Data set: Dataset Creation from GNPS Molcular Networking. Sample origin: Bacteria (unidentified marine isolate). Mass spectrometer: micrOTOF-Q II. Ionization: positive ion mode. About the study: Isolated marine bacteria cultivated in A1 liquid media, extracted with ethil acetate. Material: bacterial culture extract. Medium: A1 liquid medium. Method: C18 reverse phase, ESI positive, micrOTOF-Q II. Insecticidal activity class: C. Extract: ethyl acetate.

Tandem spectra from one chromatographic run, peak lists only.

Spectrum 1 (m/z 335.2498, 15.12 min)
Mass|INTENSITY [%]
333.328|55.0
333.228|100.0
318.127|63.3
317.213|96.7
297.227|51.7
281.205|53.3
277.101|71.7
262.073|53.3
259.212|83.3
236.300|71.7
161.126|85.0
131.067|80.0
117.065|80.0
109.095|88.4

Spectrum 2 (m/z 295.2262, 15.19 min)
Mass|INTENSITY [%]
293.118|100.0
286.127|31.0
278.996|13.2
278.120|23.3
277.949|19.4
276.065|29.5
268.183|25.6
137.164|13.2
107.081|29.5
105.064|20.9
101.056|34.1
97.062|29.5
95.041|31.0
69.933|8.5

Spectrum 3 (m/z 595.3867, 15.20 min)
Mass|INTENSITY [%]
595.379|100.0
593.368|11.9
520.332|1.7
484.735|2.5
474.160|1.7
469.262|1.8
462.259|1.9
382.078|2.2
367.158|1.9
351.182|1.9
317.168|1.8
298.310|1.8
284.210|1.7
269.074|1.8

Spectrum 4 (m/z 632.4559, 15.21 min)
Mass|INTENSITY [%]
617.440|48.5
616.430|29.3
615.449|100.0
603.530|28.7
545.241|29.3
531.423|27.0
523.402|28.1
484.180|28.7
482.023|28.1
451.231|34.1
384.106|31.7
347.193|29.9
335.300|25.8
308.203|29.9

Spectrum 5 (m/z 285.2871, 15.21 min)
Mass|INTENSITY [%]
283.133|62.1
282.117|57.6
272.097|80.3
269.106|30.3
268.114|50.0
182.111|59.1
135.090|100.0
129.026|72.7
120.074|78.8
106.081|60.6
105.974|24.2
105.110|50.0
103.083|74.2
101.005|65.1

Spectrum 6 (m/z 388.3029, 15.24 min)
Mass|INTENSITY [%]
371.257|9.9
369.227|8.8
354.266|21.2
353.262|42.6
336.258|21.9
335.255|100.0
318.249|8.5
317.243|28.6
299.234|13.0
127.104|8.9
109.056|15.2
107.079|17.5
105.069|31.4
95.090|9.6

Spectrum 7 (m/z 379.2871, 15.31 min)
Mass|INTENSITY [%]
363.276|100.0
361.285|73.3
361.182|53.4
359.976|65.4
347.137|61.3
346.177|76.0
321.086|54.7
307.185|60.0
306.173|56.0
297.222|54.7
288.122|60.0
280.158|54.7
277.133|64.0
100.071|62.7

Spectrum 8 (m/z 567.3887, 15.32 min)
Mass|INTENSITY [%]
567.385|100.0
565.372|26.5
564.990|0.7
564.345|0.6
550.369|1.2
549.369|2.5
548.082|0.6
531.377|1.0
471.309|0.5
324.009|0.7
249.238|0.5
126.122|0.5
126.064|0.5
107.081|0.7

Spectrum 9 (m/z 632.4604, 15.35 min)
Mass|INTENSITY [%]
632.457|15.3
617.456|30.0
616.443|27.1
615.429|100.0
597.413|49.0
519.315|11.3
423.298|13.9
365.250|16.0
348.103|10.6
308.212|17.2
307.214|40.8
271.210|12.5
117.082|13.0
97.093|18.6

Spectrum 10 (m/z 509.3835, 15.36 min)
Mass|INTENSITY [%]
507.313|100.0
475.285|71.3
474.317|52.9
456.292|51.7
455.365|57.5
417.339|57.5
401.008|51.7
361.099|56.4
352.169|59.8
345.265|49.4
315.105|50.6
298.198|50.6
284.129|64.4
276.154|55.2

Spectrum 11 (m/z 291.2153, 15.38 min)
Mass|INTENSITY [%]
289.293|100.0
289.184|5.1
288.282|4.6
275.206|3.2
273.113|3.0
265.146|4.6
263.113|4.0
261.172|4.9
119.082|4.4
118.060|4.5
107.085|6.0
106.086|14.9
105.064|4.4
91.050|5.3

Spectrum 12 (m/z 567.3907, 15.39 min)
Mass|INTENSITY [%]
567.383|100.0
565.797|1.0
565.375|70.8
564.795|1.1
562.218|1.2
550.365|1.1
549.385|5.3
548.386|1.5
547.354|2.2
544.415|1.2
328.286|1.0
321.202|1.2
293.198|1.2
279.152|1.5

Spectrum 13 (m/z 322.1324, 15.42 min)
Mass|INTENSITY [%]
322.131|54.7
304.179|2.3
282.123|2.1
280.101|2.9
264.104|5.0
263.116|20.5
262.112|100.0
164.022|1.9
149.062|2.2
147.081|1.8
127.073|5.6
122.058|3.2
121.049|6.6
106.036|1.9

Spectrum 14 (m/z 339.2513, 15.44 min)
Mass|INTENSITY [%]
337.261|81.7
323.976|45.1
322.197|48.8
313.176|59.7
305.030|70.7
294.161|100.0
285.223|54.9
278.153|52.4
139.114|70.7
125.098|46.3
115.047|62.2
113.003|45.1
108.107|64.6
105.065|96.3

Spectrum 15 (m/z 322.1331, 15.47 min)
Mass|INTENSITY [%]
322.135|35.4
280.134|1.7
264.111|4.3
263.115|21.0
262.113|100.0
246.080|1.8
154.042|2.4
148.064|3.0
133.056|1.9
127.071|5.3
123.064|3.2
121.049|7.5
107.080|1.7
106.035|1.9

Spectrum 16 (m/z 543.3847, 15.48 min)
Mass|INTENSITY [%]
491.375|16.3
490.367|23.7
489.359|43.0
473.354|14.3
472.347|43.0
471.348|100.0
454.328|13.8
453.338|38.0
389.264|30.3
334.246|9.7
333.236|21.2
127.106|9.5
107.084|19.0
105.064|10.2

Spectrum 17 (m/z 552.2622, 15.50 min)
Mass|INTENSITY [%]
550.399|52.3
550.291|21.2
549.372|26.5
535.239|21.4
517.247|14.7
449.209|30.6
431.194|42.4
363.167|51.3
346.149|21.7
345.149|100.0
327.145|25.3
277.131|33.7
259.113|14.9
173.068|13.7

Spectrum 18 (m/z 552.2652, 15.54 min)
Mass|INTENSITY [%]
550.381|17.7
549.365|45.9
536.364|10.8
533.211|10.7
449.202|45.2
432.180|9.0
431.194|27.7
389.268|9.0
363.163|47.0
345.151|100.0
327.139|29.6
277.130|23.9
259.103|11.2
250.147|10.7

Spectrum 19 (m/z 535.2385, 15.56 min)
Mass|INTENSITY [%]
533.297|46.8
532.279|100.0
519.330|16.3
495.326|8.9
485.027|8.4
452.141|7.2
445.425|10.6
421.164|7.9
419.248|6.8
361.138|7.4
328.184|8.2
290.110|8.4
280.099|7.7
121.100|9.1

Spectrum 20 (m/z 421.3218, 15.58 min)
Mass|INTENSITY [%]
404.301|67.9
404.182|41.3
387.370|44.0
385.332|58.7
369.234|71.6
368.308|37.6
362.146|45.9
350.218|39.4
305.182|37.6
295.100|38.5
290.143|49.5
110.060|100.0
109.094|82.5
94.068|43.1

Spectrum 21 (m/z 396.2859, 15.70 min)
Mass|INTENSITY [%]
394.307|100.0
380.284|2.8
379.260|6.6
377.257|3.3
375.999|2.6
363.261|2.5
350.278|4.2
281.188|3.1
276.335|2.6
267.153|2.4
157.119|2.5
125.088|2.7
99.084|3.2
98.092|14.5

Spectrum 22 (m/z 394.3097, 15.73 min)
Mass|INTENSITY [%]
394.309|100.0
392.421|0.7
392.287|1.2
379.271|0.7
378.254|0.7
350.287|1.1
109.091|0.7
99.093|0.5
98.092|12.3

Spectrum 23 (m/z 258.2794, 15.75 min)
Mass|INTENSITY [%]
258.279|100.0
256.272|1.5
256.070|3.4
171.060|5.5
116.064|4.9
109.876|1.2

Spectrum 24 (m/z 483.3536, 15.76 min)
Mass|INTENSITY [%]
481.297|100.0
467.288|19.7
466.145|21.5
413.319|20.6
397.248|18.0
395.321|18.4
353.052|22.4
343.191|21.1
335.137|18.9
331.117|24.1
279.154|18.0
133.102|30.3
123.068|24.6
109.099|22.8

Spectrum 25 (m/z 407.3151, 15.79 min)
Mass|INTENSITY [%]
405.272|59.8
392.330|47.6
359.353|64.6
359.131|47.6
334.173|64.6
327.303|51.2
302.070|59.8
278.095|46.4
276.100|46.4
145.058|58.5
135.123|50.0
109.064|100.0
105.065|74.4
96.078|63.4

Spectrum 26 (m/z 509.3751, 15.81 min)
Mass|INTENSITY [%]
507.339|100.0
506.338|54.2
500.280|15.5
473.361|31.3
436.183|11.1
326.230|10.5
313.242|12.1
310.119|9.7
267.149|13.7
149.021|13.4
135.077|11.3
127.106|26.3
125.090|15.0
91.048|11.8

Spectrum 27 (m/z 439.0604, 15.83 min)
Mass|INTENSITY [%]
439.058|100.0
437.289|14.5
424.036|2.9
393.065|2.5
392.060|6.0
391.054|16.7
381.017|2.8
363.042|3.2
358.079|12.3
357.068|4.0
335.055|6.7
329.069|2.5
302.052|3.4
292.013|2.5

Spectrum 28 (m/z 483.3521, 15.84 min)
Mass|INTENSITY [%]
481.291|100.0
465.223|60.2
454.355|54.8
424.168|61.3
412.316|91.4
397.157|46.2
351.219|51.6
320.061|43.0
311.140|43.0
305.111|47.3
253.089|57.0
144.073|43.0
117.089|70.9
97.126|57.0

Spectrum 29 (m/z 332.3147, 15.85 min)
Mass|INTENSITY [%]
332.313|100.0
314.002|3.1
305.085|16.1
287.076|12.7
281.986|2.5
271.320|2.9
270.271|5.6
259.089|4.2
156.085|4.0
131.065|7.6
130.066|45.7
129.068|4.6
128.051|4.5
103.055|5.8

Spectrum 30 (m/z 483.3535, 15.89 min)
Mass|INTENSITY [%]
481.379|57.1
481.229|100.0
445.346|46.7
441.183|43.8
429.304|78.1
390.048|45.7
386.083|43.8
375.148|46.7
363.136|49.5
131.101|45.7
125.088|46.7
111.074|43.8
107.084|49.5
105.076|65.7

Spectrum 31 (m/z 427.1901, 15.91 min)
Mass|INTENSITY [%]
427.194|100.0
408.258|8.0
381.339|6.6
372.271|10.3
354.276|6.9
348.978|9.0
341.153|25.8
331.042|7.0
309.118|7.5
296.144|7.4
256.099|8.0
143.848|7.7
98.090|8.5
92.046|7.7

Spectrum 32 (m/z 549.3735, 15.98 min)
Mass|INTENSITY [%]
549.375|100.0
547.280|1.1
546.748|0.8
531.243|1.1
495.399|0.8
477.390|2.2
460.380|1.9
459.371|3.4
441.378|1.0
392.308|1.1
257.126|0.7
236.079|0.7
127.082|0.7
105.063|1.3

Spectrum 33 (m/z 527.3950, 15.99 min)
Mass|INTENSITY [%]
525.352|24.8
489.357|17.9
475.377|25.5
473.352|100.0
457.362|17.9
455.340|42.1
443.357|22.0
437.340|56.0
387.303|45.9
369.280|35.5
143.084|31.8
133.102|17.9
119.083|20.4
107.094|17.6

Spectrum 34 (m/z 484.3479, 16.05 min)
Mass|INTENSITY [%]
482.310|100.0
467.285|13.1
371.062|15.3
329.213|13.4
311.216|18.4
298.116|15.3
296.085|17.2
293.185|13.7
282.238|19.4
277.217|12.8
267.099|19.1
144.074|13.4
119.079|24.7
117.081|30.9

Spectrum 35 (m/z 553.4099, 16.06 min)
Mass|INTENSITY [%]
553.403|75.0
551.388|100.0
551.126|1.7
550.380|7.0
541.692|1.7
535.222|2.0
502.500|1.3
483.304|1.3
393.167|1.8
373.146|1.4
333.136|1.9
284.169|1.7
105.063|1.9
99.074|1.8

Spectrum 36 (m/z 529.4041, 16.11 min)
Mass|INTENSITY [%]
460.375|27.2
458.369|54.4
457.375|100.0
441.369|48.4
439.354|68.6
394.184|27.9
371.296|43.8
361.312|26.1
321.234|26.1
303.226|31.4
131.070|30.4
127.102|34.3
109.105|45.9
107.082|43.8

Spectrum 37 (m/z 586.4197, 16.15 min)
Mass|INTENSITY [%]
583.345|40.3
571.374|59.7
570.407|54.9
569.393|100.0
568.310|43.8
464.996|41.0
415.257|36.8
409.218|31.2
321.223|38.2
311.140|31.2
309.164|29.2
287.219|56.2
259.166|32.6
121.090|32.6

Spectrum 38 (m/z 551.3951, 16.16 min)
Mass|INTENSITY [%]
551.393|100.0
549.373|91.2
545.737|3.5
536.245|4.3
532.296|3.7
508.009|4.8
460.387|6.1
459.378|8.1
442.386|4.2
391.414|3.5
349.140|3.6
324.057|4.0
300.134|3.6
260.214|3.5

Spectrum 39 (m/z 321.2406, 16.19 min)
Mass|INTENSITY [%]
319.237|79.6
306.157|68.5
305.109|88.9
304.171|48.1
303.152|79.6
303.047|53.7
301.179|61.1
291.129|62.9
284.105|100.0
278.199|59.3
277.120|48.1
274.113|61.1
97.056|83.3
96.058|100.0

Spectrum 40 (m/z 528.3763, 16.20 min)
Mass|INTENSITY [%]
528.371|52.8
475.337|60.4
457.374|80.2
456.337|57.6
455.344|69.8
438.333|81.2
421.331|81.2
405.301|52.8
355.277|61.3
303.222|74.5
293.229|81.2
109.116|100.0
107.083|87.7
105.074|59.4

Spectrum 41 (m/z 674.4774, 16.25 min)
Mass|INTENSITY [%]
674.482|100.0
659.431|7.8
658.442|24.2
657.440|46.6
639.427|7.0
569.373|6.4
421.338|7.4
421.254|6.1
388.172|5.5
377.229|5.4
353.212|7.0
308.127|5.3
287.207|9.5
133.082|12.3

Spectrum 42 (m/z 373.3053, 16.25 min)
Mass|INTENSITY [%]
371.041|42.3
357.260|20.4
355.250|18.4
340.165|25.4
339.261|99.0
321.242|100.0
299.780|18.9
298.264|17.9
288.304|23.9
285.205|19.4
184.064|18.4
106.026|21.9
97.059|45.8
96.081|23.9

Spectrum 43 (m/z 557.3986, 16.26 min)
Mass|INTENSITY [%]
555.292|26.1
521.390|36.9
507.381|71.9
504.370|45.3
503.377|100.0
489.365|62.1
486.347|41.9
485.370|67.5
471.353|42.8
435.334|25.6
327.200|27.6
296.139|27.6
133.084|27.1
95.047|26.1

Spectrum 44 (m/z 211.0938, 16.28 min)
Mass|INTENSITY [%]
211.093|10.9
193.079|4.8
170.079|3.1
169.077|20.0
168.069|9.9
167.063|5.3
166.061|3.1
142.063|7.0
141.055|10.1
140.049|35.1
139.052|7.4
116.055|13.0
115.054|100.0
113.039|3.1

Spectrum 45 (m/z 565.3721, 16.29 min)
Mass|INTENSITY [%]
565.370|100.0
563.359|5.6
562.363|0.9
550.502|0.7
548.337|1.5
546.276|0.9
525.149|0.8
378.811|0.7
363.217|1.5
316.123|0.8
293.163|0.9
263.181|0.9
123.119|0.9
120.047|0.9

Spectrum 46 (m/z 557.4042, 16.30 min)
Mass|INTENSITY [%]
507.359|53.7
505.355|29.0
504.385|32.5
503.383|59.6
489.353|89.0
485.352|25.1
471.344|100.0
457.061|20.0
407.283|21.2
391.286|24.3
320.136|22.4
263.191|19.2
192.841|20.0
105.075|18.8

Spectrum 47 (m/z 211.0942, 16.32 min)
Mass|INTENSITY [%]
211.093|12.6
193.079|5.4
169.077|22.9
168.068|12.5
167.061|9.3
166.062|3.8
142.063|8.3
141.054|12.1
140.049|45.1
139.053|9.2
116.054|15.0
115.054|100.0
114.042|3.8
113.038|3.9

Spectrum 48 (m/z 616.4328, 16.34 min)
Mass|INTENSITY [%]
614.532|69.2
601.121|56.4
584.123|51.3
579.141|66.7
506.385|57.7
461.437|61.5
443.280|55.1
441.357|53.8
425.276|100.0
381.174|51.3
328.205|87.2
309.178|50.0
302.208|59.0
158.118|55.1

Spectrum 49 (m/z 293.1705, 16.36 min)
Mass|INTENSITY [%]
293.166|100.0
291.226|17.1
291.068|5.0
275.162|6.4
275.078|6.4
264.107|11.2
162.022|8.3
152.194|5.2
109.052|10.0
107.080|12.6
106.079|10.2
105.062|22.3
104.054|10.4
103.050|12.6

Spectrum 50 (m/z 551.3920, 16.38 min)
Mass|INTENSITY [%]
551.390|100.0
549.376|10.1

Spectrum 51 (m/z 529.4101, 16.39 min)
Mass|INTENSITY [%]
475.376|76.5
458.369|30.2
457.367|94.7
440.357|29.9
439.355|100.0
389.303|28.1
371.295|37.1
353.283|23.1
287.235|23.3
127.110|36.9
125.094|22.8
109.100|38.1
107.084|32.9
105.068|24.5

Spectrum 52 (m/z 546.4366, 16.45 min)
Mass|INTENSITY [%]
493.391|12.9
476.374|16.1
475.382|76.5
473.372|17.9
458.365|35.2
457.368|100.0
455.357|19.1
440.359|20.5
439.356|62.5
421.333|14.5
389.301|14.7
371.290|15.6
303.236|15.1
107.082|15.4

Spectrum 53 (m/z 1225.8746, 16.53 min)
Mass|INTENSITY [%]
820.599|4.8
819.591|14.7
818.585|47.6
817.582|100.0
800.580|1.6
392.291|1.3
391.282|3.3
375.273|3.1
374.275|30.0
373.273|90.4
357.274|2.3
356.266|16.6
355.261|65.9
337.259|1.9

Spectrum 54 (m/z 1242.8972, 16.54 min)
Mass|INTENSITY [%]
836.617|11.8
835.608|49.2
834.606|88.2
819.592|4.7
818.586|11.4
817.580|24.4
427.324|18.2
426.322|67.2
391.282|10.9
375.274|3.4
374.275|23.7
373.273|100.0
356.266|11.5
355.263|46.0

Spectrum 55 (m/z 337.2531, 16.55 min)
Mass|INTENSITY [%]
337.255|100.0
335.190|13.4
329.122|9.2
319.241|34.4
318.158|26.9
317.217|22.7
292.185|32.8
288.197|47.1
279.211|33.6
231.735|5.0
155.077|33.6
112.074|40.3
101.060|29.4
100.014|26.0

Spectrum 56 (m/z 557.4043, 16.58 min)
Mass|INTENSITY [%]
540.420|7.9
521.373|33.8
505.370|11.9
504.385|31.3
503.372|100.0
486.362|15.6
485.361|60.2
468.348|10.3
467.352|12.3
335.264|11.7
333.248|7.8
315.225|7.6
109.093|10.2
105.070|15.5

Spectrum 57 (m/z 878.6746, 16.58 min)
Mass|INTENSITY [%]
863.783|38.6
863.657|49.6
862.677|76.5
472.402|43.7
471.384|95.0
437.291|37.0
419.336|39.5
418.324|56.3
417.326|100.0
400.321|49.6
399.337|79.8
381.323|67.2
374.272|96.6
177.101|41.2

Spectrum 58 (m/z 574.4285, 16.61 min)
Mass|INTENSITY [%]
558.407|5.3
557.402|5.6
540.372|7.9
539.389|16.3
522.374|11.7
521.380|27.2
505.367|5.3
504.373|38.5
503.367|100.0
487.356|5.3
486.365|15.9
485.366|40.2
467.349|10.1
107.089|4.3

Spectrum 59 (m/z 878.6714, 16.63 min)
Mass|INTENSITY [%]
863.654|100.0
862.644|79.3
472.403|31.6
471.383|59.2
426.332|33.9
418.338|70.7
417.346|35.6
400.325|68.9
382.333|89.6
381.320|75.9
364.309|53.5
363.298|82.8
356.267|78.2
355.264|68.9

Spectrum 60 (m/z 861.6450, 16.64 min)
Mass|INTENSITY [%]
521.394|37.9
454.360|71.6
438.203|36.8
420.323|37.9
418.327|100.0
383.335|38.9
382.315|40.0
381.315|45.3
364.323|93.7
363.304|35.8
356.262|86.3
355.263|58.9
109.093|37.9
81.069|71.6
